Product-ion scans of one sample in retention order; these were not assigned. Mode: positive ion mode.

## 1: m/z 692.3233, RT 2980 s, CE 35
strong (>30%): 515.2733 543.2447
medium (5-30%): 336.1566 357.2025 373.1436 498.2457 516.2348 522.2229 523.3342 544.3349 674.2608
weak (<5%): 312.1217 319.1476 358.2397 374.2196 472.2684 675.2908

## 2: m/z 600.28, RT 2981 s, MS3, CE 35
strong (>30%): 471.3987 572.2926
medium (5-30%): 414.2154 483.2286 501.2042 555.2708 556.4363 582.3679
weak (<5%): 343.2269 369.0060 373.2592 386.1332 441.3871 444.3253 484.1250 498.1758 529.2469

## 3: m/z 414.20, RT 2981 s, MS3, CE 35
strong (>30%): 258.1346 386.2299
medium (5-30%): 227.9613 369.2584 370.3419 396.3789
weak (<5%): 222.9743 298.1908 343.1687 368.4716

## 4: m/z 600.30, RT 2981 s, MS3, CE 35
strong (>30%): 471.3759 572.3945
medium (5-30%): 343.1843 414.2481 483.2396 501.2915 555.2838 556.4352 582.3360
weak (<5%): 373.2766 386.2345 441.3156 444.3060 498.1812 583.2888

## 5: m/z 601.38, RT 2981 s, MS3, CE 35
strong (>30%): 471.3638 472.3034 556.1928 573.4108
medium (5-30%): 414.2617 415.1359 501.2499 502.2896 557.4849 572.3732 583.3475
weak (<5%): 343.2772 356.8604 370.0855 386.3279 387.4215 441.3239 442.3485 444.2921 445.3076 483.2363 484.3250 499.1794 530.3917

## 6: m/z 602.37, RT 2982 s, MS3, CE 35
strong (>30%): 473.3788 503.3312 557.3217 574.2799
medium (5-30%): 415.2503 416.0885 471.2927 472.3054 485.4026 502.1070 556.3360 558.4042 572.5018 573.4711 584.3754
weak (<5%): 343.2897 344.4768 370.4030 375.2297 387.3703 398.9525 414.1658 445.2720 446.4200 468.2842 484.3022 531.5491 585.4620

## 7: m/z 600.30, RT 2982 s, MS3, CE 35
strong (>30%): 471.4101 572.3622
medium (5-30%): 414.1729 501.2892 555.5148 556.4122 582.3557
weak (<5%): 312.1907 343.1031 345.3023 366.8715 394.4795 427.2545 441.1406 444.1903 483.3988 554.6627 565.2543

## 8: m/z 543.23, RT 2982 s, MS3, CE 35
strong (>30%): 414.2616 515.3196
medium (5-30%): 357.2570 373.1224 426.3322 444.2824 472.2900 498.1833 499.3446 508.3408
weak (<5%): 258.2834 286.0510 312.2444 356.2628 384.3049 500.3391 525.3329

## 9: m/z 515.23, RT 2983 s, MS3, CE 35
strong (>30%): 312.2037 357.1492 498.2349
medium (5-30%): 284.0819 345.1730 384.2391 398.3187 427.2310
weak (<5%): 159.1812 204.1081 328.2656 399.2869 444.2139

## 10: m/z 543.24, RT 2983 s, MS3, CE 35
strong (>30%): 414.2827 515.3005
medium (5-30%): 312.1541 356.1756 357.2264 373.2254 426.3292 444.3508 472.2020 498.2268 499.3731 508.4955
weak (<5%): 258.1706 286.1652 370.2704 398.2604 443.7124 500.3190 525.1966 526.2635

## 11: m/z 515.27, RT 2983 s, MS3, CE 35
strong (>30%): 312.1521 357.1255 498.3913
medium (5-30%): 284.2166 345.2373 384.1945 497.4169
weak (<5%): 159.0622 171.0561 185.1446 241.2883 258.2007 371.5214 398.2814 399.3745 444.2891 470.2933

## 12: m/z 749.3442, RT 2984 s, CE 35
strong (>30%): 600.3004 601.2842
medium (5-30%): 386.2089 414.1876 415.2969 522.2099 572.3526 573.3063 731.3445 732.3226
weak (<5%): 258.2316 336.2134 369.2310 373.1268 387.2782 501.1711 502.2825 523.2964 555.2248 556.3244 593.2622 594.2281

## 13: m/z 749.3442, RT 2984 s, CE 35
strong (>30%): 600.3194 601.3011 602.3220
medium (5-30%): 369.2334 386.2202 387.2619 414.1697 415.2435 416.1943 523.2341 524.2759 572.3058 573.3274 574.4284 595.2286 732.2228 733.3079
weak (<5%): 336.1733 338.2681 370.3046 373.2249 374.3555 388.3516 501.1336 502.2182 503.2775 522.2516 594.2586

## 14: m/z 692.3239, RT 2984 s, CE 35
strong (>30%): 515.3440 543.2339
medium (5-30%): 312.2946 319.2294 336.2061 357.2515 373.2338 498.2267 522.1895 674.2633
weak (<5%): 345.2483 426.1514 575.1959 646.3568

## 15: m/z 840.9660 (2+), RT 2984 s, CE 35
strong (>30%): 718.8136 775.3978
medium (5-30%): 544.0884 578.3240 596.3952 612.6512 662.3500 682.9442 705.0710 709.6844 727.8813 733.3752 761.2687 822.4929 1210.6307 1323.8583 1337.7684 1436.7861
weak (<5%): 436.6882 560.2921 605.8594 634.2816 647.5201 717.1548 722.3098 753.2546 824.9028 1192.5587

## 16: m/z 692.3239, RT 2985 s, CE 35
strong (>30%): 515.2296 522.2305 543.2602
medium (5-30%): 319.1655 336.1768 357.1963 373.1656 498.1826 516.3240 523.3152 544.2341 674.2341 675.3426
weak (<5%): 312.1337 345.2510 358.1733 374.2231 472.2101 499.3622

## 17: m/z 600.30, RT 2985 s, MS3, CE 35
strong (>30%): 471.3151 572.3113
medium (5-30%): 343.2178 414.2189 501.3109 555.3072 556.4066 582.3746
weak (<5%): 312.1823 369.1946 373.3125 386.2705 441.3893 444.2335 483.3495 529.3174 554.1640 583.3092

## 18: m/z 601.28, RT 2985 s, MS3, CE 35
strong (>30%): 471.3066 556.3766 572.3251 573.3985
medium (5-30%): 414.2197 472.3071 501.2063 502.3172 555.2162 557.4825 582.3889 583.3919
weak (<5%): 343.1450 373.2595 386.3472 415.2469 427.3506 444.1432 483.2722 484.3480 498.2234 529.3633

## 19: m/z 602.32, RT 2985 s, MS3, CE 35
strong (>30%): 472.2792 473.4370 557.3698 573.6248 574.4131
medium (5-30%): 344.2867 415.1466 416.1774 471.3157 500.4026 502.2068 503.3579 556.3302 558.4598 584.5192
weak (<5%): 300.3376 358.3469 387.4225 414.3000 429.4380 440.2436 444.9338 484.4295 485.4904 531.3742 572.6553 583.8148 585.4379

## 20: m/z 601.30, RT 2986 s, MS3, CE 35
strong (>30%): 471.3328 556.4708 572.3629 573.3921
medium (5-30%): 343.1675 414.1315 415.2056 444.3174 472.4158 483.0882 483.7385 484.3433 501.2202 502.3167 555.1317 582.2171 583.3773
weak (<5%): 314.9328 344.2712 368.9990 386.1881 428.4915 441.2682 442.2047 497.4521 528.3599 530.6237 557.4026

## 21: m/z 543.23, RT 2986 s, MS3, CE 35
strong (>30%): 373.1253 414.3567 515.2321
medium (5-30%): 356.2679 357.2588 426.3056 444.2552 472.3202 498.2639 499.3303 508.4200
weak (<5%): 159.0385 258.2416 286.1625 312.2022 345.3309 370.3467 398.2581 443.6174 500.3834

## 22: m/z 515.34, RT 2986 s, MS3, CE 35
strong (>30%): 312.1321 357.0588 498.2466
medium (5-30%): 284.0168 345.2302 384.3284
weak (<5%): 159.0905 197.0890 204.0755 339.2661 398.0549 399.1095

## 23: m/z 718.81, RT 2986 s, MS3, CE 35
strong (>30%): 590.0701 605.7687 662.5245 669.4459 683.3637
medium (5-30%): 326.2355 538.0861 547.2776 579.4667 596.6807 612.2707 616.4929 663.3624 705.0716
weak (<5%): 602.3547

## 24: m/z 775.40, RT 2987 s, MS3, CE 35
strong (>30%): 718.8391
medium (5-30%): 602.2193 612.6686 653.3342 662.3494 669.3331 703.6113 704.7914 709.9081 717.7438 722.3524 726.0533
weak (<5%): 276.7375 439.2167 532.8359 551.9880 589.0926 596.7440 625.7867 670.5871 672.9310 715.1910 725.3483 761.4196

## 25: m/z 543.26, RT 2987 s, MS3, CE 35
strong (>30%): 414.3196 515.2583
medium (5-30%): 258.1964 312.1175 356.3422 357.1196 373.1711 426.3030 444.2674 472.1809 498.2874 499.3260 508.2993
weak (<5%): 241.3508 345.2784 370.1541 398.2377 427.3992 500.4549 525.3194

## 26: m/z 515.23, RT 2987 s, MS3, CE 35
strong (>30%): 312.1821 357.1849 384.3149 498.2222
medium (5-30%): 185.0637 284.1736 345.1841 399.1877 427.1038 444.1350
weak (<5%): 187.0513 204.1221 258.2395 367.2598 416.4528

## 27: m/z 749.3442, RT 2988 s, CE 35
strong (>30%): 600.2969 601.2884 602.2898
medium (5-30%): 386.2242 387.3027 414.1859 415.1829 416.2608 524.3223 572.3182 573.4374 574.3746 733.3683
weak (<5%): 258.1052 338.2567 369.2426 370.2614 373.3354 374.1750 388.3628 501.2964 502.3899 503.3056 523.2709 556.4986 557.3511 594.2669 595.3089

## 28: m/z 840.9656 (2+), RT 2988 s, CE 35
strong (>30%): 578.3857 579.3909 718.7328 775.2803 822.4408
medium (5-30%): 263.1888 467.3943 528.4882 533.3992 550.4164 560.3165 596.2661 598.4530 654.7495 657.1749 662.3548 668.3915 669.4327 673.5184 681.3995 709.5511 728.0178 781.3766 796.5617 823.5685 867.1113 1166.5322 1213.9501

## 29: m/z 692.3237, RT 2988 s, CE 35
strong (>30%): 515.2764 543.2237
medium (5-30%): 319.1740 336.1747 357.1184 373.1511 498.1989 516.3113 522.2430 523.2615 544.2361 674.2473 675.2560
weak (<5%): 312.2345 358.2488 374.2046 426.1596 444.1857 472.2587 646.4557

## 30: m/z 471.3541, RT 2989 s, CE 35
strong (>30%): 227.1154 245.2449 340.2375
medium (5-30%): 295.2148 425.3171 453.4096
weak (<5%): 199.0836 351.1889 452.8001

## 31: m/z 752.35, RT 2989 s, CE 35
strong (>30%): 601.2762 602.2891 603.3693
medium (5-30%): 386.2676 387.1893 414.2017 415.1656 416.1583 524.6124 525.2264 573.3336 574.2969 575.3090 596.2927 600.2344 734.3648
weak (<5%): 338.2168 370.1636 373.0073 374.1680 388.3014 417.1555 502.2452 503.3008 523.6213 558.2048 572.4728 587.3912

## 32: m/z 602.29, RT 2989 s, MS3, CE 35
strong (>30%): 472.3135 473.4125 573.2783 574.3624
medium (5-30%): 415.2382 416.2284 471.3695 502.3191 503.2930 557.1968 558.4872 583.3941 584.3146
weak (<5%): 298.5820 313.3831 398.5590 414.1124 445.2095 484.3237 485.2857 500.4310 501.5256 528.3398 555.6826 572.2501

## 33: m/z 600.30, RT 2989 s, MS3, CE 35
strong (>30%): 471.3029 572.3001
medium (5-30%): 414.2719 501.2831 554.5624 555.4094 556.5257 582.2476
weak (<5%): 373.2191 413.6534 427.2337 441.5258 500.4620 529.2731 538.4981 565.3380 583.5430

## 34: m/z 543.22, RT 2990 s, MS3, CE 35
strong (>30%): 414.3105 515.3039
medium (5-30%): 357.1737 373.1845 426.2357 444.2378 472.2806 498.1687 499.3692 508.4148
weak (<5%): 312.1758 356.2569 370.2928 398.1445 500.3867 526.1448

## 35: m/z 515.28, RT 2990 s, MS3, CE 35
strong (>30%): 312.2463 345.1935 357.2239 498.3622
medium (5-30%): 284.1916 384.2585 427.1194 497.7418
weak (<5%): 186.9254 212.9449 241.1242 398.4511 454.3668

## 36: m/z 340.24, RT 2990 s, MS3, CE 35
strong (>30%): 226.9934 295.1903
weak (<5%): 199.0640 227.6120

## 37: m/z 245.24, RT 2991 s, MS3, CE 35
strong (>30%): 85.9294 199.0965
medium (5-30%): 131.9747 227.0427
weak (<5%): 156.5091 216.8698

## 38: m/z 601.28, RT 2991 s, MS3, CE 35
strong (>30%): 472.3974 573.3486
medium (5-30%): 315.0914 343.8082 370.2095 415.2771 444.4987 467.1481 471.3072 497.3530 502.1845 555.3983 556.4278 557.5209 572.6007 582.6446 583.3492
weak (<5%): 192.2373 245.7206 311.9414 312.8239 374.3364 442.3042 445.2784 484.3619 528.2762 544.6098 562.9687

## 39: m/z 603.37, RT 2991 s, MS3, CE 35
strong (>30%): 558.2922 574.4995 575.3705 585.1476
medium (5-30%): 343.8767 375.1402 414.0675 415.0691 416.9209 442.1445 468.2727 473.3942 542.1359 556.3082 559.4901 568.3807
weak (<5%): 400.1905 486.3792 529.8974

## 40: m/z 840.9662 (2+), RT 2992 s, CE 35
strong (>30%): 662.3202 718.8404 727.9745 775.3937
medium (5-30%): 560.1648 578.2823 605.8227 612.7979 669.3990 704.9345 709.9086 727.3657 1111.4385 1210.6827 1224.4417 1323.7278 1337.7694 1436.6847
weak (<5%): 556.2624 562.2740 607.2249 653.3178 725.5190 752.7341 761.4868 766.5203 822.3704 948.4639

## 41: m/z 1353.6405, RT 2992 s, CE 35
strong (>30%): 783.5081 1017.3435 1094.1143 1125.3451 1142.6504 1154.5052 1217.6808 1266.8997 1294.1908 1331.1373 1335.4281
medium (5-30%): 535.4597 539.4348 640.4493 670.4222 791.4365 923.9025 949.3495 1001.6519 1028.9738 1108.4124 1120.5608 1140.2856 1173.6626 1233.3789 1249.6594 1289.8866 1309.8997

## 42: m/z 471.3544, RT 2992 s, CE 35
strong (>30%): 227.0818 245.1448 340.1302
medium (5-30%): 199.0435 295.1555 425.3760 453.3109
weak (<5%): 358.1852

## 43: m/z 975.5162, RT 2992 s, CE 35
strong (>30%): 713.5283 844.4359 874.2922 947.5102 948.5208 957.2783 958.6430 961.0610
medium (5-30%): 396.4350 484.0449 620.9350 643.6384 715.3218 730.7090 761.3415 787.7705 789.9901 792.5385 827.5869 847.7847 853.5556 862.5651 871.5573 900.6133 909.4935 927.6602 938.5178 953.1336

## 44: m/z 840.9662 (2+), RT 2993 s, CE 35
strong (>30%): 662.5305 719.2033 775.6134
medium (5-30%): 605.7576 606.4887 669.5727 710.0903 727.8737 728.5408 761.5464 776.4850 1337.6664 1338.5878 1436.6858 1437.7150
weak (<5%): 613.5340 663.3986 704.9942 766.9940 1111.5649 1210.5657 1438.8102

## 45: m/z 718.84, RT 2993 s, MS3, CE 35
strong (>30%): 662.3303
medium (5-30%): 596.7909 605.8411 612.8624 648.2909 653.3785 669.3225 705.0048
weak (<5%): 547.2928 556.3812 614.4405 639.2859 652.7112 655.1964 663.4854 695.9899

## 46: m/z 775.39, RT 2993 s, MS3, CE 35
strong (>30%): 662.4346 718.9095
medium (5-30%): 596.7217 605.8172 664.4502 669.3629 704.7468 709.8998 761.5402
weak (<5%): 613.0422 653.2803 660.6199 725.8586 766.6758

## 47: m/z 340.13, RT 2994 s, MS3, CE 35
strong (>30%): 226.9921 295.0969
weak (<5%): 199.0785

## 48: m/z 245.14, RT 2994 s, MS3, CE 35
strong (>30%): 85.9437 199.1710 227.0836
medium (5-30%): 131.8637
weak (<5%): 216.8341

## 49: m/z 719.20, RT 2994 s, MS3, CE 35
strong (>30%): 605.9523 662.3421 662.9670
medium (5-30%): 653.4821 669.6149 704.8898
weak (<5%): 552.5444 597.1085 604.6180 607.2574 613.0699 648.1204 648.9482

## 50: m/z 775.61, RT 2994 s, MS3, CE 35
strong (>30%): 662.3262 718.8817 719.4953
medium (5-30%): 606.0148 648.4395 653.2821 663.0191 669.2769 709.8990 710.5147 725.9045 761.4229
weak (<5%): 556.4556 558.2625 592.2232 596.9777 604.0230 665.8468 670.2753 716.8701 720.4232 726.7130

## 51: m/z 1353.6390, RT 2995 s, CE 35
strong (>30%): 524.9551 736.5451 817.4761 842.5134 895.6069 1011.2943 1035.7115 1055.9110 1066.7172 1124.5542 1153.4175 1170.7281 1187.7302 1201.6169 1219.1252 1272.1469 1303.0699 1332.7795 1335.0095
medium (5-30%): 471.3545 570.6916 833.4242 881.3044 903.4635 908.8187 951.4957 1107.0060 1151.4967

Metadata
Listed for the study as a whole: food metagenome, blank sample
Instrument: LTQ-FT (Thermo Fisher Scientific)
Run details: food: Natto; organism: food metagenome
Study: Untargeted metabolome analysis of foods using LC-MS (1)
